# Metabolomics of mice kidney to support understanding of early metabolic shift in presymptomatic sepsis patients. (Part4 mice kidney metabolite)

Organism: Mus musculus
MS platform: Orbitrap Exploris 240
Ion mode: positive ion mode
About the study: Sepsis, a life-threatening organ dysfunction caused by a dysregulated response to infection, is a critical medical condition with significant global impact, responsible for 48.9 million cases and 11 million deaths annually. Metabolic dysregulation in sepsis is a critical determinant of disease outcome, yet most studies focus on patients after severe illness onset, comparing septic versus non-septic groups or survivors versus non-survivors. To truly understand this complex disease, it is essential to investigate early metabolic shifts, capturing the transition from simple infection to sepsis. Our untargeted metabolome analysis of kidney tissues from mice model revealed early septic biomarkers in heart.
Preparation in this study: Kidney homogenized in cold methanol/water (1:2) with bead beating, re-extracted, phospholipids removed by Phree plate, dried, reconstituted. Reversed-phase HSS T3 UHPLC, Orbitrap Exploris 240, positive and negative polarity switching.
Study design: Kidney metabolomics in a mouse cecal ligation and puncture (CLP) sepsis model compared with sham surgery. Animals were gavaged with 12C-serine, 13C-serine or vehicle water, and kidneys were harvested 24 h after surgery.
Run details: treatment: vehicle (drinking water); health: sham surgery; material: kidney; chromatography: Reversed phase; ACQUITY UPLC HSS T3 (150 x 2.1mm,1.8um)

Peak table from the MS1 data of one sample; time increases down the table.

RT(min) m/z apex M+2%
7.21 778.394 1.7e6 -
7.21 771.205 1.4e6 -
7.21 857.985 1.4e6 -
7.21 758.601 1.4e6 -
7.21 771.505 1.3e6 -
7.21 758.301 1.3e6 -
7.21 858.235 1.0e6 -
7.21 854.453 1.0e6 -
7.21 686.792 9.7e5 -
7.21 915.818 9.2e5 -
7.21 808.416 7.4e5 -
7.21 758.700 5.1e5 -
7.22 945.535 3.8e6 -
7.22 756.228 3.6e6 -
7.22 873.856 3.4e6 -
7.22 757.030 3.4e6 -
7.22 218.211 3.4e6 -
7.22 687.115 3.3e6 -
7.22 728.047 3.1e6 -
7.22 630.692 2.6e6 -
7.22 874.055 2.5e6 -
7.22 598.998 2.4e6 -
7.22 251.185 2.3e6 -
7.22 946.035 1.9e6 -
7.22 562.571 1.8e6 -
7.22 562.320 1.8e6 -
7.22 945.033 1.7e6 -
7.22 771.405 1.7e6 -
7.22 873.053 1.6e6 -
7.22 771.306 1.4e6 -
7.22 630.358 1.4e6 -
7.22 640.590 1.3e6 -
7.22 820.444 1.3e6 -
7.22 770.423 1.3e6 -
7.22 816.425 1.3e6 -
7.22 768.751 1.2e6 -
7.22 770.256 1.2e6 -
7.22 916.486 1.1e6 -
7.22 833.097 1.0e6 -
7.22 818.454 1.0e6 -
7.22 882.795 9.6e5 -
7.22 728.548 9.5e5 -
7.22 830.256 8.2e5 -
7.22 794.613 8.0e5 -
7.22 686.591 7.8e5 -
7.22 758.401 7.5e5 -
7.22 862.049 7.3e5 -
7.22 776.437 6.7e5 -
7.22 619.842 4.6e5 -
7.23 869.459 3.7e6 -
7.23 782.414 3.4e6 -
7.23 869.348 3.0e6 -
7.23 869.570 2.7e6 -
7.23 728.214 2.3e6 -
7.23 751.653 1.7e6 -
7.23 869.793 1.5e6 -
7.23 763.398 1.5e6 -
7.23 869.904 1.2e6 -
7.23 825.212 1.2e6 -
7.23 751.402 1.2e6 -
7.23 783.117 1.0e6 -
7.23 832.928 9.6e5 -
7.23 794.415 9.3e5 -
7.23 869.126 9.1e5 -
7.23 824.960 9.0e5 -
7.23 848.874 8.3e5 -
7.23 862.250 6.4e5 -
7.24 183.078 2.3e6 -
7.24 850.442 4.6e5 -
7.25 830.440 1.0e6 -
7.25 633.538 9.7e5 -
7.25 913.479 9.1e5 -
7.25 797.668 6.1e5 -
7.27 905.002 3.7e6 -
7.27 892.482 2.6e6 -
7.27 730.717 1.7e6 -
7.27 635.411 1.3e6 -
7.27 674.608 1.3e6 -
7.27 674.858 1.1e6 -
7.27 797.417 1.0e6 -
7.27 730.049 9.1e5 -
7.27 846.647 7.1e5 -
7.27 849.940 6.1e5 -
7.27 633.738 5.4e5 -
7.27 846.845 5.0e5 -
7.28 876.058 3.9e6 -
7.28 603.670 3.8e6 -
7.28 876.659 3.2e6 -
7.28 730.382 3.1e6 -
7.28 730.216 2.4e6 -
7.28 875.856 2.0e6 -
7.28 805.932 2.0e6 -
7.28 532.327 2.0e6 -
7.28 161.096 1.9e6 -
7.28 775.763 1.4e6 -
7.28 592.542 1.4e6 -
7.28 415.292 1.2e6 -
7.28 863.214 8.9e5 -
7.28 776.098 8.2e5 -
7.28 898.806 7.2e5 -
7.28 88.021 7.1e5 -
7.28 777.185 7.1e5 -
7.28 744.681 5.9e5 -
7.28 854.922 5.8e5 -
7.28 151.112 5.4e5 -
7.28 843.478 5.1e5 -
7.28 179.107 4.9e5 -
7.29 740.174 3.1e6 -
7.29 920.490 2.7e6 -
7.29 231.207 1.8e6 -
7.29 211.094 1.8e6 -
7.29 652.374 1.6e6 -
7.29 658.880 1.5e6 -
7.29 459.318 1.3e6 -
7.29 696.365 1.2e6 -
7.29 592.742 1.0e6 -
7.29 775.936 9.1e5 -
7.29 696.616 9.1e5 -
7.29 794.107 8.8e5 -
7.29 854.699 7.9e5 -
7.29 747.429 7.3e5 -
7.29 769.429 7.3e5 -
7.29 225.043 7.2e5 -
7.29 869.973 7.2e5 -
7.29 189.112 6.8e5 -
7.29 171.102 6.8e5 -
7.29 714.918 6.7e5 -
7.29 592.341 6.7e5 -
7.29 684.943 6.3e5 -
7.29 684.800 5.7e5 -
7.29 817.427 5.5e5 -
7.29 798.926 5.4e5 -
7.29 928.150 5.2e5 -
7.29 776.253 4.4e5 -
7.30 842.052 3.3e6 -
7.30 841.851 2.9e6 -
7.30 842.253 2.6e6 -
7.30 367.238 2.2e6 -
7.30 842.452 2.1e6 -
7.30 842.655 1.2e6 -
7.30 701.878 1.1e6 -
7.30 841.650 1.1e6 -
7.30 701.711 9.6e5 -
7.30 656.848 8.9e5 -
7.30 657.099 8.0e5 -
7.30 819.321 5.6e5 -
7.30 875.126 4.7e5 -
7.30 737.392 4.5e5 -
7.30 665.082 3.7e5 -
7.30 861.126 3.2e5 -
7.31 818.427 1.0e6 -
7.31 860.461 8.3e5 -
7.31 769.229 6.5e5 -
7.31 769.396 4.8e5 -
7.31 195.138 3.2e5 -
7.32 89.060 3.4e6 -
7.32 227.125 1.4e6 -
7.32 101.096 1.1e6 -
7.32 804.207 8.2e5 -
7.32 804.461 6.1e5 -
7.32 83.085 4.3e5 -
7.32 173.117 4.0e5 -
7.33 380.252 1.9e6 -
7.33 172.133 1.5e6 -
7.33 155.107 7.6e5 -
7.33 819.378 6.7e5 -
7.33 109.101 3.3e5 -
7.34 730.006 9.5e5 -
7.34 729.806 9.1e5 -
7.34 723.676 6.6e5 -
7.34 732.526 5.5e5 -
7.34 795.423 4.7e5 -
7.34 844.289 4.3e5 -
7.34 723.391 3.4e5 -
7.35 731.952 2.1e6 -
7.35 732.095 1.8e6 -
7.35 569.983 1.6e6 -
7.35 853.943 1.5e6 -
7.35 732.239 1.5e6 -
7.35 854.108 1.3e6 -
7.35 731.809 1.2e6 -
7.35 732.381 1.2e6 -
7.35 744.390 1.2e6 -
7.35 744.180 9.8e5 -
7.35 744.672 9.6e5 -
7.35 868.450 8.5e5 -
7.35 744.528 8.4e5 -
7.35 854.276 7.5e5 -
7.35 773.156 7.3e5 -
7.35 844.118 6.8e5 -
7.35 731.667 6.5e5 -
7.35 853.443 5.9e5 -
7.37 791.291 2.3e6 -
7.37 752.963 2.3e6 -
7.37 790.452 2.2e6 -
7.37 651.702 2.1e6 -
7.37 791.415 2.1e6 -
7.37 776.076 2.1e6 -
7.37 791.165 2.0e6 -
7.37 878.455 2.0e6 -
